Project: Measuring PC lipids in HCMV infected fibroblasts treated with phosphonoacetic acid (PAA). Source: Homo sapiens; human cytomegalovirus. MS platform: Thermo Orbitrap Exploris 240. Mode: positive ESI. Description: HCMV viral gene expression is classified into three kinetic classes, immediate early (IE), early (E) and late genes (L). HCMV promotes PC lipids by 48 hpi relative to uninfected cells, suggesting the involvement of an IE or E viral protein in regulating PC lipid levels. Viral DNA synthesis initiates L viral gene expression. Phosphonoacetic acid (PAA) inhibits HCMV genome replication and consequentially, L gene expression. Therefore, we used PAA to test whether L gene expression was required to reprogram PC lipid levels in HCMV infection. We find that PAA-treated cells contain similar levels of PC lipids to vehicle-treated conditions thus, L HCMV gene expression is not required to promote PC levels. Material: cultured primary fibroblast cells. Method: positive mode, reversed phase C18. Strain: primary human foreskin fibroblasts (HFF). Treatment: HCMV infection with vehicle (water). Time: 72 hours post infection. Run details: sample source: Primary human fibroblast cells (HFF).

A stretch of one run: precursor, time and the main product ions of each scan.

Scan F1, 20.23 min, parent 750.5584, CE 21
750.5581[58.1]
88.1120[100.0]

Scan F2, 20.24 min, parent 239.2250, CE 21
221.1176[10.3]
200.1230[6.9]
185.1988[7.0]
174.8501[6.7]
162.9478[7.1]
102.1277[100.0]
64.9649[6.8]
59.0576[7.1]

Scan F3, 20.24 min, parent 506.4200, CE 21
428.4477[44.9]
319.6822[43.0]
215.9948[45.6]
206.0798[45.0]
116.1072[100.0]

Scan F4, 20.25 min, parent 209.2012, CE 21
209.2010[100.0]
167.0337[0.5]
149.0232[4.1]

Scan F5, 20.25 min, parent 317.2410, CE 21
148.8947[9.7]
105.0858[10.1]
102.1277[100.0]
55.0705[8.6]
53.8941[8.5]

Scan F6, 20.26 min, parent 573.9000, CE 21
457.2125[92.0]
270.2819[89.0]
145.8670[90.2]
111.8569[100.0]

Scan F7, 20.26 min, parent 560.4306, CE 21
506.0529[36.4]
183.9294[36.5]
170.1540[100.0]
158.9643[50.3]
106.9659[36.0]

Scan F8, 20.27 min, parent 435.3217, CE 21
435.3248[100.0]
323.6900[27.4]
120.0443[26.0]
102.9902[27.5]
84.9669[25.3]
80.9492[26.5]
63.9415[31.9]

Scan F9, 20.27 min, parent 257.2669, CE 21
257.2668[100.0]
196.0053[2.3]
195.0128[2.6]

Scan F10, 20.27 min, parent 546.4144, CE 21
504.3969[31.6]
190.6323[24.7]
156.1381[100.0]
127.7669[25.4]
116.2665[28.1]
111.4455[26.3]
107.7444[25.7]
69.4621[28.8]

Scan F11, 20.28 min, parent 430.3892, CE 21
430.3893[19.9]
296.8130[7.0]
158.9640[100.0]
98.9843[6.6]
64.9774[14.6]
60.0809[22.7]
50.9695[6.4]
50.0331[7.0]

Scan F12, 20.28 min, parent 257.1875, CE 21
257.1876[100.0]
196.0051[2.0]
195.0126[1.7]
102.0779[0.8]

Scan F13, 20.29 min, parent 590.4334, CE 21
590.4261[23.7]
548.7474[16.3]
450.5070[14.4]
330.8447[27.4]
294.6859[14.7]
220.9359[15.6]
144.9530[13.3]
102.1277[100.0]
73.0614[14.8]

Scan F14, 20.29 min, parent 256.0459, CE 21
256.0461[100.0]
194.0093[58.0]
125.1074[11.3]

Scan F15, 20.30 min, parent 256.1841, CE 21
256.1840[100.0]
194.0092[4.0]
125.1073[0.7]

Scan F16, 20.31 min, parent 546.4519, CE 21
513.2361[34.2]
391.2036[37.0]
295.0565[38.1]
201.0722[32.7]
156.1385[100.0]
127.9284[35.1]

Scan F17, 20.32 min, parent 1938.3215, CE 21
1343.4164[91.5]
1340.3733[90.9]
1339.5928[97.3]
1293.8552[90.4]
1247.7749[88.9]
659.4174[83.0]
646.8301[84.7]
530.1358[93.8]
432.6216[100.0]
192.2814[90.4]

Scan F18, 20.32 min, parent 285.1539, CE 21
285.1537[100.0]
243.1071[62.2]
241.0914[29.0]
205.0148[7.4]
201.0602[57.2]
159.0130[50.0]
116.9663[38.4]
104.9248[8.0]
80.9479[9.5]
75.0639[9.1]

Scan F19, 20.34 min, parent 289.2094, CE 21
263.2619[10.8]
243.3798[17.5]
103.5124[11.4]
88.2347[10.5]
88.1120[100.0]
78.6987[9.9]
57.6309[11.0]

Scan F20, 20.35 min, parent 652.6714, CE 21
652.6754[33.4]
565.5686[12.8]
527.8955[6.4]
459.1910[5.9]
327.3383[6.0]
137.9764[6.3]
99.0789[5.8]
88.1121[100.0]
80.9427[5.2]

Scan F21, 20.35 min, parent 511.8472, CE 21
469.8026[84.6]
418.9719[61.0]
327.2021[84.5]
243.2593[66.2]
215.8595[61.8]
137.8510[59.1]
103.0858[58.1]
98.0493[60.3]
89.0598[100.0]
59.0856[57.7]

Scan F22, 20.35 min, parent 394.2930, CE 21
377.1248[65.4]
235.7478[65.1]
209.1171[100.0]
152.0312[79.1]
111.9060[59.5]
88.0099[60.0]
53.9814[72.0]

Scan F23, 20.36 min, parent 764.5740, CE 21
764.5742[38.0]
102.1277[100.0]

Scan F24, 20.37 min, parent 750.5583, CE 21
602.1930[21.3]
549.6578[22.4]
199.8837[17.3]
185.0822[16.5]
151.9885[18.0]
137.0882[17.7]
89.1154[39.5]
88.1121[100.0]

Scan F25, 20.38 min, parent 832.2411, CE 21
832.2391[100.0]
738.1324[8.1]
415.0371[12.0]
355.0697[50.6]
299.0622[19.8]
281.7450[7.9]
281.0515[6.9]
221.0843[12.8]
203.0853[34.0]
170.1904[9.7]

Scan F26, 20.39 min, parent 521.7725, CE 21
521.7751[39.8]
330.8448[100.0]
279.3141[19.1]
202.1522[22.2]
157.0336[18.9]
152.8982[18.2]
111.8742[19.7]
111.0356[19.0]
103.9141[23.9]
102.1278[36.0]

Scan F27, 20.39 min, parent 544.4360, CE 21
529.3895[70.7]
498.4911[60.8]
227.0835[100.0]
210.9158[70.9]
167.9937[74.5]
82.9632[69.6]
65.9613[65.3]

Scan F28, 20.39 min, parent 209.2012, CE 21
209.2010[100.0]
167.0340[0.6]
149.0234[3.6]

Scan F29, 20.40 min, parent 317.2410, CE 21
162.6819[10.8]
102.1277[100.0]
94.6051[10.6]
74.1197[10.9]
59.8988[10.8]
53.7541[12.2]

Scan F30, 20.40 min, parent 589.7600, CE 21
589.7602[50.1]
443.8842[18.4]
330.8452[60.5]
285.9796[18.6]
204.8257[18.3]
147.0898[18.3]
123.1471[16.9]
102.1276[100.0]
94.9695[17.7]

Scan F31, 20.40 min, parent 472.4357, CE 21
430.7670[34.6]
356.9445[36.6]
280.8516[44.1]
263.7730[32.3]
244.0856[37.1]
183.9545[41.0]
102.1276[100.0]
67.9898[31.9]

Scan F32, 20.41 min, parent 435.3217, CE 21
435.3241[100.0]
343.0551[28.1]
222.8927[22.4]
162.9439[20.6]
135.8925[23.1]

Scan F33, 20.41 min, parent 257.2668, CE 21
257.2669[100.0]
196.0056[2.3]
195.0130[3.0]
189.8756[1.1]
147.0426[1.0]

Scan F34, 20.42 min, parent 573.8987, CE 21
372.7996[100.0]
295.7742[93.5]
237.2675[92.6]
149.0402[90.7]
122.0437[80.7]
119.8375[99.0]

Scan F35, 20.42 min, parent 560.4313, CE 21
476.4004[41.6]
230.9853[41.6]
200.8081[43.8]
170.1541[100.0]
83.0220[41.5]

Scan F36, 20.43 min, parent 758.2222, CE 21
758.2210[100.0]
503.1076[12.9]
429.0888[12.0]
415.0377[14.1]
359.0272[17.2]
355.0704[13.7]
341.0186[11.7]
299.0619[34.9]
281.0502[16.4]
221.0847[8.7]

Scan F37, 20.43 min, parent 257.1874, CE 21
257.1875[100.0]
195.0126[2.7]

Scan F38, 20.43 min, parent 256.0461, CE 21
256.0461[100.0]
194.0092[65.4]
125.1072[12.1]

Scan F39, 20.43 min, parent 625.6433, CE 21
625.6369[52.7]
523.7568[19.8]
513.2568[35.5]
409.1961[14.6]
401.2141[15.5]
388.8939[16.9]
344.3358[15.3]
303.2068[15.2]
89.1155[24.9]
88.1121[100.0]

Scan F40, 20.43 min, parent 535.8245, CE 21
535.8228[79.2]
380.2232[26.8]
343.7645[30.0]
330.8448[100.0]
299.0630[36.2]
131.9904[24.1]
84.0999[26.8]

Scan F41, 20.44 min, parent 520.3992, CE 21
461.6748[75.7]
351.8236[85.4]
235.0368[64.3]
104.9951[58.5]
102.1276[100.0]
62.9769[63.2]

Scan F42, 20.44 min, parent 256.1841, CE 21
256.1839[100.0]
194.0092[4.4]
125.1070[0.8]

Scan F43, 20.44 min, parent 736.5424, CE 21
736.5417[100.0]
663.4525[10.2]
607.3914[13.7]
558.1901[3.0]
558.1298[3.5]
551.3277[8.3]
464.5663[3.4]
235.8717[3.0]
158.9641[4.3]
147.0134[3.1]

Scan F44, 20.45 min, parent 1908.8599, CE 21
1258.8273[100.0]
1005.6890[85.0]
450.1165[96.8]
389.9129[96.3]
183.0846[95.8]
180.8477[76.3]

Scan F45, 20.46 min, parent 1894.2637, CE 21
291.1356[71.9]
279.4001[90.3]
270.7094[73.6]
233.5310[83.5]
233.0973[100.0]
231.0873[83.1]
225.1219[81.1]
213.4429[85.1]
168.1580[77.4]
151.4959[80.3]

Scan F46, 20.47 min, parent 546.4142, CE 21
248.9147[35.6]
156.1382[100.0]
146.8710[39.8]
102.1279[33.1]
77.0295[34.1]

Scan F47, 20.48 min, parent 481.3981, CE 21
440.8503[10.7]
423.8469[7.0]
422.8393[66.4]
381.8005[35.2]
363.7896[100.0]
336.8028[4.2]
319.8005[7.9]
318.7924[21.9]
283.1754[15.2]
133.0859[5.4]

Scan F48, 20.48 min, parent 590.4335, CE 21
590.4283[19.0]
409.0388[10.8]
350.0569[9.5]
330.8444[20.9]
302.7648[11.3]
272.9534[9.3]
236.2366[10.6]
102.1277[100.0]
81.0014[10.1]
73.9903[10.8]

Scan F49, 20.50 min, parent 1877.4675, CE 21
937.3140[97.5]
511.4894[94.5]
427.8422[99.9]
375.0294[91.9]
336.6124[94.8]
316.8685[96.9]
266.9841[93.7]
167.2107[90.3]
161.4794[88.0]
154.8034[100.0]

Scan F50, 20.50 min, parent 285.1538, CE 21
285.1541[100.0]
243.1071[59.7]
241.0914[21.5]
201.0602[45.8]
199.0443[10.8]
170.1615[6.5]
159.0129[48.4]
116.9660[36.1]
95.9543[6.6]
92.9622[6.1]

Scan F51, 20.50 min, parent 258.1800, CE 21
258.1793[100.0]
196.0045[10.8]
152.1577[3.1]
136.9819[2.8]
121.9135[2.6]
101.8863[2.9]

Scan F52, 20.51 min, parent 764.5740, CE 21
764.5739[38.1]
102.1277[100.0]

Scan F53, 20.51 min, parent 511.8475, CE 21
327.2020[100.0]
234.1653[36.1]
133.0862[35.3]
130.0492[33.9]
89.0596[45.9]

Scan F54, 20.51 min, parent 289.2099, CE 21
169.5238[9.8]
162.0766[11.5]
159.7969[9.8]
142.2698[9.5]
103.5148[10.0]
97.1620[9.9]
88.1120[100.0]
81.1739[10.6]
67.7601[10.4]
51.8676[10.8]

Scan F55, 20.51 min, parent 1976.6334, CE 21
1767.9191[85.6]
1764.6554[83.8]
1738.9564[87.2]
1193.5767[78.4]
998.5748[75.5]
976.2181[77.3]
511.2723[75.3]
383.7693[89.0]
200.6147[97.9]
194.7250[100.0]

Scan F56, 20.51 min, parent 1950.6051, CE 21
1318.9751[92.1]
979.7632[78.5]
897.6439[100.0]
736.6386[79.4]
545.1035[88.1]
341.6158[84.9]
215.0598[74.1]
210.6975[83.5]
202.1719[90.3]
170.9828[99.7]

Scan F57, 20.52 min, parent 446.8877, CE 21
222.0969[57.5]
174.9382[100.0]
149.0233[88.9]
138.9440[53.9]
88.1162[66.5]
81.8826[58.4]

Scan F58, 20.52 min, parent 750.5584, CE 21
750.5578[62.7]
88.1120[100.0]

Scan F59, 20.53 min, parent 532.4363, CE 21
142.1228[100.0]
119.0027[23.2]
96.9331[22.4]
96.0161[22.1]

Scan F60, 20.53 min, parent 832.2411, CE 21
832.2405[100.0]
800.6865[9.0]
415.0365[14.4]
374.8263[8.4]
355.0702[44.1]
341.0186[9.2]
299.0615[23.0]
281.0508[9.2]
221.0839[13.1]
170.1911[9.6]

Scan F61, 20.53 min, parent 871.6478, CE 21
584.4545[11.5]
514.6987[12.8]
484.8957[11.2]
323.1940[10.3]
322.8288[11.0]
248.1137[11.0]
209.2011[100.0]

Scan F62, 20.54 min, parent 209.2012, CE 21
209.2010[100.0]
167.0338[0.6]
149.0232[3.9]

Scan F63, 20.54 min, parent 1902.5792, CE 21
1269.3550[98.5]
1138.8459[87.5]
562.5408[91.5]
413.6422[83.5]
369.3473[77.9]
336.5154[81.8]
291.4318[80.4]
275.7654[84.6]
243.2725[96.1]
154.7328[100.0]

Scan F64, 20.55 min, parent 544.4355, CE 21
327.9295[17.8]
325.1318[16.7]
274.9392[19.0]
227.0831[30.1]
224.0200[17.0]
203.0856[100.0]
167.9942[20.0]
102.1276[19.6]
96.9267[16.9]

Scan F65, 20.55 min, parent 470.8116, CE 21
429.3286[49.9]
417.7061[46.8]
372.1184[50.5]
259.8921[46.0]
135.8401[47.5]
129.9312[50.7]
121.0322[53.3]
102.1276[100.0]
94.0491[56.4]

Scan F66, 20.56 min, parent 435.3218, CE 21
435.3258[100.0]
330.7094[19.3]
299.7949[21.8]
113.0417[18.2]
76.9788[20.7]
66.9601[21.1]
62.9499[18.5]
61.0327[25.5]

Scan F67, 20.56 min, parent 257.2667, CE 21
257.2668[100.0]
240.1971[0.9]
196.0056[1.5]
195.0128[3.6]
130.9817[1.6]
85.8783[0.8]

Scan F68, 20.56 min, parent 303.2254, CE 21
168.8450[6.3]
107.9570[7.0]
102.1277[100.0]
88.1122[14.0]

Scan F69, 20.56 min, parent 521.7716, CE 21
521.7722[31.9]
507.0970[20.4]
482.1276[18.2]
413.4592[19.6]
392.4563[18.5]
367.8001[20.9]
330.8451[100.0]
125.1209[19.7]
117.8581[19.0]
116.8580[20.2]

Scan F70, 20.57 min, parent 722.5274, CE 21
722.5273[100.0]
663.4539[29.8]
651.8680[2.8]
607.3900[25.4]
551.3281[21.8]
495.2655[9.0]
481.7850[2.5]
215.8256[2.5]
115.8994[2.6]
86.8783[2.4]

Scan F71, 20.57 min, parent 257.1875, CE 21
257.1875[100.0]
206.1222[0.9]
196.0046[1.5]
195.0127[2.6]
130.9818[1.1]
126.1108[0.9]
103.1365[0.9]

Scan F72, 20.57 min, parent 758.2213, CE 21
758.2220[100.0]
503.1078[10.0]
429.0889[11.2]
415.0366[13.4]
359.0294[9.1]
355.0713[12.5]
341.0181[6.8]
299.0621[31.1]
281.0516[14.8]
149.0449[9.7]

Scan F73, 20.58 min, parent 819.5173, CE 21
750.4193[84.3]
667.1177[77.8]
489.4356[100.0]
406.3994[82.7]
373.0689[77.1]
331.9422[88.1]
270.3188[79.5]
127.8488[80.0]
101.8918[85.5]
100.9506[82.0]

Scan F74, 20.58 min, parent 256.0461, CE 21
256.0459[100.0]
194.0094[68.4]
125.1075[10.3]
88.0758[9.1]

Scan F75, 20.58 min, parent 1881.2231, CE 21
673.3893[90.0]
665.0309[89.3]
625.0190[84.6]
550.0861[90.5]
492.2776[100.0]
471.3091[86.8]
341.1714[86.0]
323.4820[89.6]
289.5802[88.8]
259.4253[87.0]

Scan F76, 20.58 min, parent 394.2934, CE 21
282.1676[48.1]
209.1172[100.0]
151.0278[58.8]
149.0239[56.2]

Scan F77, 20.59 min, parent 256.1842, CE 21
256.1840[100.0]
194.0092[4.3]
125.1073[0.7]

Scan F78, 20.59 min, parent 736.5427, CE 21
736.5420[100.0]
663.4532[13.4]
607.3905[12.6]
551.3287[8.6]
466.2758[3.2]
322.8815[3.2]
102.1275[3.1]
95.9114[3.1]

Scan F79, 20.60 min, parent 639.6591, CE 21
639.6603[48.4]
625.0275[17.7]
556.0773[17.2]
449.3465[20.8]
420.0553[23.0]
415.2979[17.0]
202.0898[29.8]
196.0234[17.5]
141.0965[17.4]
102.1277[100.0]

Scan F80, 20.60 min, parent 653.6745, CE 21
653.6724[35.7]
608.7107[21.0]
549.2776[19.2]
549.1847[18.8]
504.1168[17.7]
145.0746[17.4]
144.1176[18.1]
124.1078[16.9]
100.9796[17.6]
88.1120[100.0]

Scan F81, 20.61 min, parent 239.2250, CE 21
216.2556[7.2]
133.0858[10.8]
102.1277[100.0]
67.9896[9.0]

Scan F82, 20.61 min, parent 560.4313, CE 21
170.1543[100.0]
81.9881[34.9]
81.9167[42.2]
67.9217[36.3]

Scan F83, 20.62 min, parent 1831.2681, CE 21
952.3610[91.9]
708.0891[86.9]
585.2938[82.0]
309.8237[73.4]
300.1969[91.5]
225.2547[83.7]
175.5502[100.0]
165.5663[75.7]

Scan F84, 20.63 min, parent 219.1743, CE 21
219.1742[100.0]
177.0912[3.4]

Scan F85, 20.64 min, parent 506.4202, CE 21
478.4152[68.1]
477.5398[51.2]
235.2526[57.8]
190.8849[55.0]
137.0425[58.0]
116.1067[64.9]
102.1278[100.0]
89.0102[56.7]
71.0355[59.2]

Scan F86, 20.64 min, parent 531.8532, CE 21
300.3900[25.2]
150.7017[24.6]
142.1227[100.0]
114.4037[26.4]
102.7154[23.4]
83.1985[25.8]

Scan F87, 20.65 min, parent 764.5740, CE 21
764.5739[36.3]
102.1276[100.0]

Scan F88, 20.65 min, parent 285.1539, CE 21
285.1538[100.0]
243.1068[96.1]
241.0913[34.7]
201.0599[59.1]
199.0446[18.5]
159.0132[68.4]
131.0197[10.2]
116.9660[51.1]
114.8704[11.8]
80.9476[9.7]

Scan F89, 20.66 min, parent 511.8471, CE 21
469.8008[68.7]
464.3965[62.7]
406.7923[65.3]
338.6640[66.9]
202.0899[100.0]
202.0577[66.7]
133.0862[72.6]
123.9595[66.2]

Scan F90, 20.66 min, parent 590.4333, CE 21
590.4305[20.3]
549.4330[16.4]
347.0494[16.4]
330.8452[37.7]
307.3376[14.2]
242.8810[14.2]
188.9864[16.0]
102.1277[100.0]
84.0602[14.2]
72.8923[15.0]

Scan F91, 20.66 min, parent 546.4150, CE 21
531.7742[39.3]
525.5986[47.5]
219.7596[38.5]
190.8918[37.5]
156.1384[100.0]
92.0434[39.3]

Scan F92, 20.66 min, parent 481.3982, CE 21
440.8509[10.1]
423.8476[7.6]
422.8393[68.1]
381.8004[28.2]
363.7897[100.0]
363.7610[4.7]
319.7978[4.6]
318.7925[14.3]
291.8057[3.8]
158.9640[3.4]

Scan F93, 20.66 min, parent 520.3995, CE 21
496.4505[77.8]
328.8500[100.0]
326.9272[76.5]
316.8249[73.8]
296.9784[70.0]
241.8591[82.3]
94.0025[68.6]
70.0259[73.2]

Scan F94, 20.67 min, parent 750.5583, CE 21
750.5583[58.5]
88.1120[100.0]

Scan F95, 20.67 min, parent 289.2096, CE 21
113.0705[10.4]
95.0195[9.5]
88.1120[100.0]
56.9450[11.3]

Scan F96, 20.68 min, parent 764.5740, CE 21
481.3166[15.0]
378.9623[14.1]
314.2118[13.0]
305.6655[11.8]
202.8271[13.8]
132.8737[16.0]
122.8958[11.8]
103.1309[29.7]
102.1277[100.0]
87.1178[12.5]

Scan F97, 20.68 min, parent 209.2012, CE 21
209.2010[100.0]
167.0338[0.6]
149.0233[4.1]

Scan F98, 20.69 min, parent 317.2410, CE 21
208.2039[11.8]
112.0525[10.8]
102.1277[100.0]
70.0369[10.5]

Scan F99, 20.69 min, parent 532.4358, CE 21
286.3487[25.3]
189.0697[24.0]
142.1229[100.0]
59.9518[27.1]

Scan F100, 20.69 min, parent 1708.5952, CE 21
1479.7067[94.1]
1320.9449[99.9]
761.3739[88.0]
757.0136[81.5]
750.6464[100.0]
694.0262[87.5]
334.3211[85.6]
288.9677[85.8]
271.6486[86.6]
222.3937[83.9]

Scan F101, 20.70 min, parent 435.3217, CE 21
435.3262[100.0]
382.7944[28.5]
290.8797[24.6]
266.8752[26.5]
175.0517[26.0]
155.0535[24.1]
96.9286[25.1]
51.9363[28.1]

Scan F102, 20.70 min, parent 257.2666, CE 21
257.2668[100.0]
196.0056[1.3]
195.0124[2.8]
128.8762[1.3]
97.8813[0.9]

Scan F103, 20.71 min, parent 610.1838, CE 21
610.1833[100.0]
554.3405[11.6]
537.5341[21.9]
496.0403[11.5]
355.0695[96.9]
299.0617[16.2]
285.0108[18.5]
254.1668[12.0]
232.2428[13.2]
222.1929[14.2]

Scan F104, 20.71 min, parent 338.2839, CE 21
338.2861[100.0]
321.3146[13.8]
303.3047[8.3]
256.2631[79.9]
109.1011[6.3]

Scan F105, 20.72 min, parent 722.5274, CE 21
722.5259[100.0]
705.0995[2.5]
663.4527[33.1]
607.3903[27.2]
602.1409[2.4]
555.7762[2.4]
551.3292[15.2]
504.0075[2.6]
495.2651[10.4]
230.9807[3.0]

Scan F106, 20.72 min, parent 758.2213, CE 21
758.2210[100.0]
503.1072[11.9]
429.0885[10.8]
415.0374[10.9]
359.0295[12.4]
355.0705[11.0]
341.0197[8.8]
299.0615[34.2]
281.0512[17.9]
149.0449[8.3]

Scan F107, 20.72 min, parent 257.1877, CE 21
257.1875[100.0]
195.0126[1.6]
130.9821[1.0]

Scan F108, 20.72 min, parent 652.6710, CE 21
652.6719[35.6]
593.5997[11.5]
565.5623[8.0]
418.4728[6.5]
331.9842[6.1]
203.1227[5.8]
201.8219[5.4]
88.1121[100.0]

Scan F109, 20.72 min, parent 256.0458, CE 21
256.0459[100.0]
194.0093[64.0]
125.1073[9.7]
88.0756[7.8]

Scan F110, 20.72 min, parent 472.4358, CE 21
284.9836[32.4]
232.1243[36.6]
102.1278[100.0]

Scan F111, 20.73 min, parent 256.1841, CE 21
256.1841[100.0]
194.0093[4.3]
174.1058[0.5]
157.0795[0.7]
125.1073[0.5]

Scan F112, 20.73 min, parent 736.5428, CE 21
736.5429[100.0]
694.4220[2.9]
663.4517[13.6]
607.3920[12.1]
568.6790[3.6]
551.3285[10.2]
498.0858[3.3]
364.1255[3.2]
247.1275[3.7]
160.1371[2.9]

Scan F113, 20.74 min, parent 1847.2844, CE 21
654.9462[74.4]
460.9446[76.7]
421.7633[73.7]
242.2915[67.3]
222.3856[77.4]
182.7883[100.0]
170.5711[74.5]
154.7352[69.9]

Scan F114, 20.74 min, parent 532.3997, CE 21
386.5983[19.8]
166.7193[20.9]
142.1228[100.0]
141.0312[19.3]
112.3244[19.2]
87.3342[20.3]
72.8595[21.8]
67.7908[20.4]
62.5700[23.8]
56.5083[19.1]

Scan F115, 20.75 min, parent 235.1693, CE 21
235.1691[100.0]
179.1069[3.2]

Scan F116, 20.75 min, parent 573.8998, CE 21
473.9892[91.9]
192.1497[80.0]
155.1869[84.1]
130.0655[100.0]

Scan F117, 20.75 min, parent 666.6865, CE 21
666.6851[27.0]
637.7168[5.7]
610.3964[6.0]
565.5671[19.7]
500.3413[6.5]
495.2574[5.9]
401.9355[6.3]
235.9119[5.7]
148.8476[6.3]
102.1277[100.0]

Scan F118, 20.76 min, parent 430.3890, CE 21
430.3872[8.5]
360.0298[7.8]
308.1667[6.4]
187.8704[6.0]
173.1179[6.0]
158.9641[100.0]
111.0172[5.9]
70.0586[6.3]
64.9774[11.7]
60.0809[17.9]
